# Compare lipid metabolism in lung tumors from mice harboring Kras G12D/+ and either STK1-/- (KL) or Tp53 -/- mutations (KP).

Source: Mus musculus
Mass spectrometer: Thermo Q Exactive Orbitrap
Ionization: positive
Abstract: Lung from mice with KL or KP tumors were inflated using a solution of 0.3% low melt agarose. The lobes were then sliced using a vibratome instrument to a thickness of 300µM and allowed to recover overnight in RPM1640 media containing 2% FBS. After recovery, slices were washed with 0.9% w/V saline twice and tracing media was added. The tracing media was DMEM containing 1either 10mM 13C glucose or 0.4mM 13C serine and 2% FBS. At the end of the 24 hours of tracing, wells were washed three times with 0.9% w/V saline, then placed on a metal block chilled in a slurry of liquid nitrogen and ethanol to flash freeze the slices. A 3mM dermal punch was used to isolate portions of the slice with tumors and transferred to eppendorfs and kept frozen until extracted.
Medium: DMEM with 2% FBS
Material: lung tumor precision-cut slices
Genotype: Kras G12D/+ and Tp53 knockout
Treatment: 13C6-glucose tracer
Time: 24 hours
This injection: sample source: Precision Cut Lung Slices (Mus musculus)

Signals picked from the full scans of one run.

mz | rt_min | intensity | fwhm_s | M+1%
613.159 | 1.43 | 1.1e6 | 5 | 31
315.149 | 1.44 | 2.4e6 | 6 | 6
348.070 | 1.45 | 1.2e6 | 7 | 11
489.115 | 1.46 | 1.5e6 | 7 | 14
345.087 | 1.48 | 9.6e5 | 8 | 22
260.116 | 1.50 | 2.2e6 | 4 | -
515.213 | 1.50 | 1.2e6 | 4 | 15
518.223 | 1.50 | 9.8e5 | 4 | 14
540.205 | 1.50 | 1.3e6 | 5 | 15
537.195 | 1.51 | 1.4e6 | 5 | 18
364.198 | 1.53 | 1.1e6 | 7 | 21
356.248 | 1.55 | 5.2e6 | 12 | 15
455.965 | 1.56 | 1.0e6 | 9 | 11
338.050 | 1.57 | 3.6e6 | 25 | 11
358.255 | 1.57 | 2.5e6 | 12 | 8
453.968 | 1.57 | 1.0e6 | 10 | -
396.009 | 1.57 | 1.0e6 | 12 | -
492.649 | 1.58 | 1.7e6 | 7 | -
312.782 | 1.58 | 1.2e6 | 10 | -
271.965 | 1.58 | 1.0e6 | 17 | -
256.821 | 1.59 | 4.6e6 | 12 | -
432.693 | 1.59 | 3.0e6 | 8 | -
372.738 | 1.59 | 2.8e6 | 9 | -
488.655 | 1.59 | 2.2e6 | 7 | -
374.735 | 1.59 | 2.2e6 | 9 | -
258.818 | 1.59 | 2.2e6 | 13 | -
341.061 | 1.59 | 1.6e6 | 27 | -
548.611 | 1.59 | 1.6e6 | 8 | -
316.776 | 1.59 | 1.4e6 | 10 | -
428.699 | 1.59 | 1.3e6 | 8 | -
340.048 | 1.59 | 1.1e6 | 26 | -
430.696 | 1.60 | 3.0e6 | 8 | -
314.779 | 1.60 | 2.1e6 | 9 | -
254.824 | 1.61 | 3.3e6 | 10 | -
490.652 | 1.61 | 2.2e6 | 8 | -
434.690 | 1.61 | 1.7e6 | 8 | -
370.741 | 1.61 | 1.4e6 | 8 | -
546.614 | 1.61 | 1.2e6 | 8 | -
550.608 | 1.61 | 1.2e6 | 8 | -
606.569 | 1.62 | 1.2e6 | 7 | -
608.566 | 1.62 | 1.1e6 | 8 | -
268.104 | 1.62 | 1.1e6 | 8 | -
448.667 | 1.63 | 1.2e6 | 11 | -
506.626 | 1.63 | 1.1e6 | 10 | -
564.585 | 1.63 | 9.4e5 | 10 | -
504.629 | 1.64 | 1.0e6 | 11 | -
390.709 | 1.64 | 9.7e5 | 12 | -
420.827 | 1.64 | 2.1e6 | 18 | -
446.670 | 1.64 | 1.2e6 | 12 | -
311.889 | 1.64 | 1.0e6 | 15 | -
272.795 | 1.65 | 1.5e6 | 16 | -
280.865 | 1.65 | 1.4e6 | 18 | -
396.782 | 1.65 | 1.1e6 | 14 | -
478.785 | 1.65 | 1.1e6 | 14 | -
388.712 | 1.65 | 1.0e6 | 14 | -
257.181 | 1.65 | 9.5e5 | 15 | -
278.868 | 1.66 | 1.4e6 | 19 | -
270.797 | 1.67 | 9.2e5 | 16 | -
418.830 | 1.68 | 1.6e6 | 16 | -
436.801 | 1.68 | 1.1e6 | 21 | -
560.788 | 1.68 | 1.1e6 | 13 | -
277.975 | 1.69 | 3.8e6 | 21 | -
444.871 | 1.69 | 2.8e6 | 20 | -
502.830 | 1.69 | 1.4e6 | 20 | -
500.833 | 1.69 | 1.2e6 | 17 | -
422.824 | 1.69 | 9.5e5 | 18 | -
384.916 | 1.70 | 3.1e6 | 24 | -
302.912 | 1.70 | 1.4e6 | 23 | -
584.833 | 1.70 | 1.2e6 | 21 | -
582.836 | 1.70 | 1.0e6 | 17 | -
360.871 | 1.70 | 1.1e6 | 19 | -
442.874 | 1.71 | 3.0e6 | 20 | 7
279.972 | 1.71 | 1.2e6 | 19 | -
548.922 | 1.72 | 2.5e6 | 28 | -
526.874 | 1.72 | 1.6e6 | 24 | -
690.880 | 1.72 | 1.1e6 | 23 | -
362.868 | 1.73 | 1.1e6 | 19 | -
386.913 | 1.74 | 2.1e6 | 24 | -
524.877 | 1.75 | 1.8e6 | 23 | -
499.940 | 1.75 | 1.1e6 | 22 | -
542.848 | 1.75 | 1.1e6 | 21 | -
400.890 | 1.76 | 1.6e6 | 24 | -
261.131 | 1.76 | 1.4e6 | 24 | -
608.877 | 1.76 | 1.3e6 | 25 | -
260.928 | 1.77 | 9.6e6 | 27 | -
408.960 | 1.77 | 7.6e6 | 31 | -
466.919 | 1.77 | 4.7e6 | 26 | 9
523.984 | 1.77 | 1.4e6 | 27 | -
458.848 | 1.77 | 1.3e6 | 22 | -
316.027 | 1.77 | 1.2e6 | 27 | -
441.981 | 1.77 | 1.1e6 | 28 | -
666.836 | 1.77 | 1.0e6 | 22 | -
630.925 | 1.77 | 2.1e6 | 25 | -
712.928 | 1.77 | 1.4e6 | 26 | 20
460.845 | 1.77 | 1.4e6 | 23 | -
335.040 | 1.77 | 1.0e6 | 28 | -
482.893 | 1.78 | 2.1e6 | 24 | -
326.957 | 1.78 | 1.8e6 | 31 | -
606.880 | 1.78 | 1.5e6 | 20 | -
410.957 | 1.79 | 2.3e6 | 30 | -
688.883 | 1.79 | 1.1e6 | 24 | -
402.887 | 1.79 | 1.1e6 | 24 | -
630.032 | 1.79 | 9.6e5 | 29 | -
262.925 | 1.80 | 3.8e6 | 27 | -
293.949 | 1.80 | 1.8e6 | 23 | -
400.181 | 1.80 | 9.5e5 | 19 | -
426.931 | 1.81 | 1.1e6 | 25 | -
550.919 | 1.82 | 1.7e6 | 28 | -
299.009 | 1.82 | 9.4e5 | 31 | -
298.064 | 1.83 | 5.5e6 | 27 | -
484.890 | 1.83 | 1.4e6 | 23 | -
632.922 | 1.83 | 1.2e6 | 27 | -
298.073 | 1.83 | 1.0e6 | 3 | -
317.993 | 1.84 | 3.0e6 | 27 | -
301.035 | 1.84 | 1.8e6 | 29 | -
284.105 | 1.84 | 2.7e6 | 25 | 25
736.972 | 1.84 | 1.5e6 | 28 | 25
540.205 | 1.85 | 7.4e6 | 22 | 15
276.902 | 1.85 | 2.5e6 | 23 | -
492.960 | 1.85 | 2.3e6 | 32 | -
377.106 | 1.85 | 1.6e6 | 22 | -
394.205 | 1.85 | 1.0e6 | 23 | -
395.116 | 1.86 | 6.8e6 | 18 | 8
433.169 | 1.86 | 2.2e6 | 20 | -
466.025 | 1.86 | 1.9e6 | 38 | -
326.056 | 1.86 | 1.7e6 | 30 | -
588.940 | 1.86 | 1.5e6 | 26 | -
397.142 | 1.86 | 1.2e6 | 21 | -
508.934 | 1.86 | 1.1e6 | 27 | -
526.102 | 1.86 | 9.9e5 | 20 | -
537.195 | 1.87 | 8.1e6 | 23 | 16
490.963 | 1.87 | 7.3e6 | 32 | -
424.934 | 1.87 | 2.9e6 | 27 | -
543.215 | 1.87 | 1.8e6 | 21 | -
397.171 | 1.87 | 1.6e6 | 19 | -
436.179 | 1.87 | 1.2e6 | 21 | -
380.237 | 1.87 | 1.0e6 | 21 | -
572.966 | 1.88 | 4.1e6 | 33 | -
398.126 | 1.88 | 2.7e6 | 20 | -
284.009 | 1.88 | 1.4e6 | 28 | -
564.896 | 1.88 | 1.2e6 | 24 | -
328.035 | 1.88 | 1.1e6 | 24 | -
278.900 | 1.88 | 9.6e5 | 20 | -
654.969 | 1.89 | 2.2e6 | 32 | -
419.153 | 1.89 | 1.5e6 | 20 | 16
506.937 | 1.90 | 2.7e6 | 27 | -
340.072 | 1.91 | 3.2e6 | 30 | -
302.074 | 1.91 | 2.9e6 | 23 | -
378.069 | 1.91 | 2.6e6 | 23 | -
378.231 | 1.91 | 2.0e6 | 23 | -
574.963 | 1.91 | 1.3e6 | 33 | -
477.119 | 1.91 | 1.2e6 | 20 | -
285.996 | 1.91 | 9.8e5 | 45 | -
362.095 | 1.91 | 1.1e7 | 22 | 11
394.132 | 1.91 | 2.8e6 | 20 | -
411.090 | 1.91 | 1.6e6 | 21 | -
448.143 | 1.91 | 1.4e6 | 21 | -
381.079 | 1.91 | 1.2e6 | 23 | -
556.179 | 1.91 | 1.1e6 | 22 | -
548.029 | 1.92 | 1.7e6 | 34 | -
444.098 | 1.92 | 1.5e6 | 21 | -
553.169 | 1.93 | 1.1e6 | 20 | -
598.014 | 1.93 | 1.1e6 | 32 | -
254.983 | 1.93 | 9.7e5 | 53 | -
365.105 | 1.95 | 5.4e6 | 21 | 9
311.089 | 1.95 | 9.9e5 | 34 | -
597.011 | 1.96 | 6.5e6 | 35 | -
530.982 | 1.98 | 3.8e6 | 27 | 15
679.014 | 1.98 | 2.6e6 | 29 | -
531.003 | 1.98 | 1.2e6 | 29 | -
284.993 | 1.98 | 9.4e5 | 31 | -
305.084 | 1.99 | 1.3e6 | 24 | -
448.979 | 2.03 | 5.5e6 | 29 | 11
612.985 | 2.03 | 1.9e6 | 23 | -
448.180 | 2.03 | 9.3e5 | 25 | -
351.001 | 2.04 | 9.1e6 | 44 | 9
286.970 | 2.04 | 1.1e6 | 30 | -
300.946 | 2.05 | 1.5e6 | 32 | -
310.040 | 2.05 | 1.4e6 | 42 | -
292.960 | 2.07 | 1.7e6 | 26 | -
366.975 | 2.09 | 3.9e6 | 32 | 10
390.994 | 2.09 | 9.6e5 | 32 | -
344.985 | 2.94 | 1.0e6 | 99 | -
289.251 | 3.73 | 1.2e6 | 129 | -
287.244 | 3.93 | 1.7e6 | 127 | -
266.173 | 3.99 | 3.3e6 | 24 | -
336.202 | 4.30 | 9.7e5 | 17 | 15
353.232 | 4.35 | 1.7e6 | 8 | 22
299.201 | 4.35 | 1.2e6 | 7 | 20
391.188 | 4.35 | 9.8e5 | 7 | 24
375.214 | 4.36 | 3.9e6 | 7 | 24
317.211 | 4.36 | 2.6e6 | 7 | 22
335.222 | 4.36 | 2.5e6 | 8 | 21
318.191 | 4.38 | 1.1e6 | 14 | 16
331.205 | 4.44 | 9.4e5 | 6 | -
268.189 | 4.55 | 1.0e6 | 8 | 15
378.213 | 4.75 | 2.5e6 | 6 | 17
282.204 | 4.81 | 7.2e6 | 7 | 15
298.178 | 4.81 | 9.9e5 | 7 | -
362.218 | 4.82 | 2.1e6 | 13 | 18
452.249 | 4.89 | 1.7e6 | 10 | 18
453.369 | 4.92 | 1.2e6 | 5 | 24
516.209 | 4.96 | 2.5e6 | 8 | 25
449.149 | 5.00 | 1.6e6 | 5 | 18
466.176 | 5.00 | 1.3e6 | 5 | 17
316.248 | 5.00 | 1.1e6 | 5 | 18
387.180 | 5.05 | 2.7e6 | 5 | 24
378.212 | 5.06 | 1.1e7 | 6 | 19
383.168 | 5.06 | 1.6e6 | 6 | 20
263.201 | 5.21 | 4.4e6 | 6 | 19
303.193 | 5.21 | 2.2e6 | 6 | 18
329.005 | 5.22 | 1.8e6 | 21 | 10
313.237 | 5.22 | 1.6e6 | 6 | 18
327.008 | 5.24 | 1.8e6 | 21 | -
433.332 | 5.46 | 1.0e6 | 5 | 27
344.280 | 5.58 | 4.3e6 | 5 | 20
319.224 | 5.60 | 2.3e6 | 5 | 17
381.251 | 5.60 | 2.0e6 | 4 | 22
690.500 | 5.60 | 1.0e6 | 5 | 35
387.193 | 5.61 | 3.8e6 | 5 | 21
402.344 | 5.61 | 1.7e6 | 4 | 22
646.473 | 5.63 | 1.5e6 | 5 | 32
279.232 | 5.64 | 8.4e6 | 8 | 19
685.583 | 5.65 | 2.0e6 | 4 | 42
376.305 | 5.65 | 1.5e6 | 7 | 20
311.126 | 5.66 | 2.1e6 | 6 | 13
332.279 | 5.67 | 3.8e6 | 7 | 17
297.242 | 5.67 | 2.3e6 | 9 | 18
602.447 | 5.67 | 1.8e6 | 5 | 31
289.180 | 5.67 | 1.0e6 | 11 | 20
337.235 | 5.67 | 1.8e6 | 9 | 16
558.421 | 5.70 | 1.9e6 | 6 | 29
270.315 | 5.71 | 2.2e6 | 8 | 19
271.274 | 5.72 | 2.3e6 | 9 | 17
253.216 | 5.73 | 3.8e6 | 8 | 19
288.253 | 5.73 | 2.4e6 | 7 | 16
293.209 | 5.74 | 5.7e6 | 6 | 15
388.306 | 5.74 | 2.7e6 | 5 | 21
294.206 | 5.74 | 2.4e6 | 5 | 19
327.232 | 5.74 | 1.2e6 | 6 | 22
514.395 | 5.74 | 2.0e6 | 6 | 25
303.232 | 5.79 | 5.8e6 | 6 | 22
343.225 | 5.79 | 2.5e6 | 5 | 26
470.369 | 5.80 | 1.9e6 | 6 | 22
327.078 | 5.81 | 1.3e6 | 6 | 19
355.153 | 5.84 | 2.0e6 | 5 | 14
426.342 | 5.84 | 1.7e6 | 6 | 20
328.215 | 5.85 | 1.8e6 | 5 | 14
323.267 | 5.86 | 2.2e6 | 6 | 16
748.542 | 5.88 | 1.2e6 | 5 | 22
291.195 | 5.89 | 4.5e6 | 5 | 20
370.295 | 5.89 | 4.1e6 | 6 | 21
331.188 | 5.89 | 1.3e6 | 5 | 19
382.316 | 5.89 | 1.2e6 | 6 | 13
600.468 | 5.90 | 1.9e6 | 5 | 29
355.284 | 5.91 | 1.5e6 | 9 | 20
680.425 | 5.91 | 9.4e5 | 5 | 28
275.258 | 5.92 | 9.5e6 | 5 | 16
355.215 | 5.92 | 6.7e6 | 5 | 17
556.442 | 5.92 | 3.5e6 | 5 | 29
377.197 | 5.92 | 3.4e6 | 6 | 18
704.515 | 5.92 | 2.4e6 | 5 | 36
297.240 | 5.92 | 2.4e6 | 4 | 13
372.241 | 5.92 | 2.0e6 | 5 | 15
399.179 | 5.92 | 1.6e6 | 6 | 17
341.305 | 5.92 | 9.8e5 | 25 | 20
484.384 | 5.92 | 9.7e5 | 7 | 24
285.290 | 5.93 | 7.7e6 | 12 | 18
304.300 | 5.93 | 6.2e6 | 9 | 24
512.416 | 5.93 | 6.1e6 | 5 | 26
292.285 | 5.93 | 4.4e6 | 5 | 17
636.399 | 5.93 | 1.3e6 | 5 | 25
592.373 | 5.94 | 1.7e6 | 5 | 28
473.345 | 5.94 | 1.3e6 | 5 | 25
416.268 | 5.94 | 8.8e6 | 5 | 19
468.389 | 5.94 | 8.5e6 | 5 | 25
421.223 | 5.94 | 6.1e6 | 5 | 20
548.346 | 5.94 | 2.8e6 | 5 | 24
429.319 | 5.94 | 2.7e6 | 5 | 21
321.263 | 5.94 | 1.2e6 | 6 | 21
380.337 | 5.95 | 1.1e7 | 5 | 21
424.363 | 5.95 | 1.0e7 | 5 | 24
504.320 | 5.95 | 8.5e6 | 5 | 24
363.310 | 5.95 | 6.3e6 | 5 | 21
465.249 | 5.95 | 3.6e6 | 5 | 18
660.489 | 5.95 | 3.3e6 | 5 | 31
443.205 | 5.95 | 1.6e6 | 5 | 19
399.241 | 5.95 | 1.5e6 | 5 | 21
385.292 | 5.95 | 1.5e6 | 5 | 18
407.337 | 5.95 | 1.3e6 | 5 | 21
341.266 | 5.95 | 1.2e6 | 5 | 19
542.309 | 5.96 | 2.4e6 | 5 | 24
509.335 | 5.99 | 1.9e6 | 5 | 25
616.463 | 6.00 | 3.2e6 | 5 | 33
299.258 | 6.00 | 1.2e6 | 31 | 20
437.374 | 6.01 | 2.1e6 | 5 | 27
277.237 | 6.01 | 1.6e6 | 7 | 16
269.248 | 6.03 | 1.2e6 | 5 | 18
335.165 | 6.03 | 1.1e6 | 6 | 19
274.274 | 6.04 | 4.5e6 | 7 | 18
288.253 | 6.04 | 1.8e6 | 6 | 14
414.322 | 6.04 | 1.7e6 | 6 | 23
572.437 | 6.05 | 3.4e6 | 6 | 29
466.293 | 6.05 | 1.8e6 | 6 | 22
638.403 | 6.05 | 1.7e6 | 5 | 31
490.293 | 6.05 | 1.6e6 | 5 | 23
469.303 | 6.05 | 9.5e5 | 5 | 19
528.411 | 6.09 | 3.9e6 | 5 | 27
396.311 | 6.11 | 2.8e6 | 5 | 25
307.263 | 6.11 | 2.1e6 | 5 | 21
597.304 | 6.11 | 9.5e5 | 5 | -
364.284 | 6.13 | 1.2e6 | 5 | 19
304.290 | 6.13 | 9.8e5 | 6 | 21
361.274 | 6.14 | 3.5e6 | 5 | 23
546.309 | 6.14 | 2.6e6 | 5 | 25
564.319 | 6.14 | 1.1e6 | 5 | 26
492.308 | 6.14 | 1.1e6 | 5 | -
484.384 | 6.15 | 3.9e6 | 6 | 24
489.298 | 6.15 | 3.6e6 | 6 | 21
670.366 | 6.18 | 2.7e6 | 5 | 26
355.224 | 6.19 | 1.6e6 | 5 | 16
417.336 | 6.20 | 1.1e6 | 5 | 32
289.154 | 6.21 | 2.3e6 | 6 | 12
421.232 | 6.21 | 1.5e6 | 5 | 20
440.358 | 6.22 | 3.5e6 | 6 | 22
655.381 | 6.22 | 1.4e6 | 5 | 30
533.337 | 6.22 | 9.7e5 | 4 | 22
361.222 | 6.23 | 4.8e6 | 5 | 19
337.273 | 6.23 | 2.5e6 | 6 | 20
383.204 | 6.23 | 1.3e6 | 5 | 19
259.154 | 6.23 | 1.1e6 | 5 | 12
579.293 | 6.24 | 3.8e6 | 5 | 29
313.143 | 6.24 | 2.4e6 | 6 | 22
597.303 | 6.24 | 2.2e6 | 5 | 29
643.285 | 6.24 | 2.2e6 | 6 | 32
568.324 | 6.24 | 1.5e6 | 9 | 28
582.303 | 6.24 | 1.3e6 | 5 | 26
304.289 | 6.24 | 1.0e6 | 6 | 18
335.125 | 6.24 | 9.8e5 | 6 | 19
603.293 | 6.25 | 8.9e6 | 5 | 30
621.303 | 6.25 | 4.9e6 | 5 | 29
606.303 | 6.25 | 2.8e6 | 5 | 27
627.292 | 6.25 | 2.8e6 | 5 | 32
458.292 | 6.25 | 2.2e6 | 5 | 21
476.303 | 6.25 | 1.8e6 | 5 | 21
385.273 | 6.25 | 1.7e6 | 5 | 24
645.303 | 6.25 | 1.3e6 | 5 | 32
624.313 | 6.26 | 1.5e6 | 5 | 27
492.308 | 6.27 | 4.8e6 | 5 | 25
522.282 | 6.27 | 3.4e6 | 6 | 24
440.337 | 6.27 | 1.5e6 | 7 | 25
592.324 | 6.27 | 1.1e6 | 5 | 32
495.318 | 6.27 | 9.6e5 | 5 | 22
546.283 | 6.28 | 7.1e6 | 6 | 28
570.282 | 6.28 | 4.0e6 | 6 | 31
396.332 | 6.28 | 2.5e6 | 6 | 19
718.531 | 6.28 | 1.2e6 | 5 | 37
477.338 | 6.29 | 1.3e6 | 5 | -
471.318 | 6.29 | 8.8e6 | 5 | 27
279.159 | 6.29 | 6.7e6 | 6 | 18
301.141 | 6.29 | 3.6e6 | 6 | 15
490.290 | 6.29 | 2.0e6 | 5 | 23
479.345 | 6.29 | 1.7e6 | 5 | -
481.352 | 6.29 | 1.5e6 | 5 | 38
478.342 | 6.29 | 1.4e6 | 5 | -
476.335 | 6.29 | 1.3e6 | 5 | -
335.289 | 6.29 | 1.1e6 | 5 | -
474.328 | 6.29 | 1.1e6 | 5 | -
480.348 | 6.29 | 1.0e6 | 5 | -
475.332 | 6.29 | 9.4e5 | 5 | -
273.185 | 6.30 | 3.5e6 | 6 | 20
596.356 | 6.32 | 9.9e6 | 5 | 31
298.347 | 6.32 | 6.0e6 | 9 | 21
674.505 | 6.32 | 2.0e6 | 5 | 33
599.366 | 6.32 | 1.8e6 | 5 | 29
339.289 | 6.32 | 1.5e6 | 6 | 21
638.402 | 6.34 | 4.9e6 | 5 | 30
335.279 | 6.35 | 1.8e6 | 5 | 19
352.306 | 6.35 | 1.2e6 | 6 | 16
539.277 | 6.35 | 2.7e6 | 5 | 30
509.287 | 6.35 | 2.4e6 | 5 | 23
491.277 | 6.35 | 2.2e6 | 5 | 27
579.269 | 6.35 | 1.0e6 | 6 | 29
533.287 | 6.35 | 9.6e5 | 5 | 31
557.287 | 6.36 | 2.3e6 | 5 | 29
515.277 | 6.36 | 1.2e6 | 5 | 24
268.263 | 6.37 | 1.2e7 | 5 | 19
613.381 | 6.37 | 4.3e6 | 6 | 27
630.478 | 6.37 | 2.9e6 | 5 | 32
632.353 | 6.37 | 1.6e6 | 7 | 31
741.646 | 6.37 | 1.3e6 | 4 | 40
393.308 | 6.38 | 7.6e6 | 7 | 21
530.288 | 6.38 | 3.4e6 | 5 | 29
512.277 | 6.38 | 2.0e6 | 5 | 30
552.270 | 6.38 | 1.4e6 | 5 | 28
430.375 | 6.39 | 1.4e6 | 7 | 24
715.366 | 6.39 | 1.1e6 | 5 | 37
636.387 | 6.40 | 9.7e5 | 5 | 35
622.365 | 6.42 | 2.1e6 | 5 | 19
586.452 | 6.42 | 3.5e6 | 5 | 31
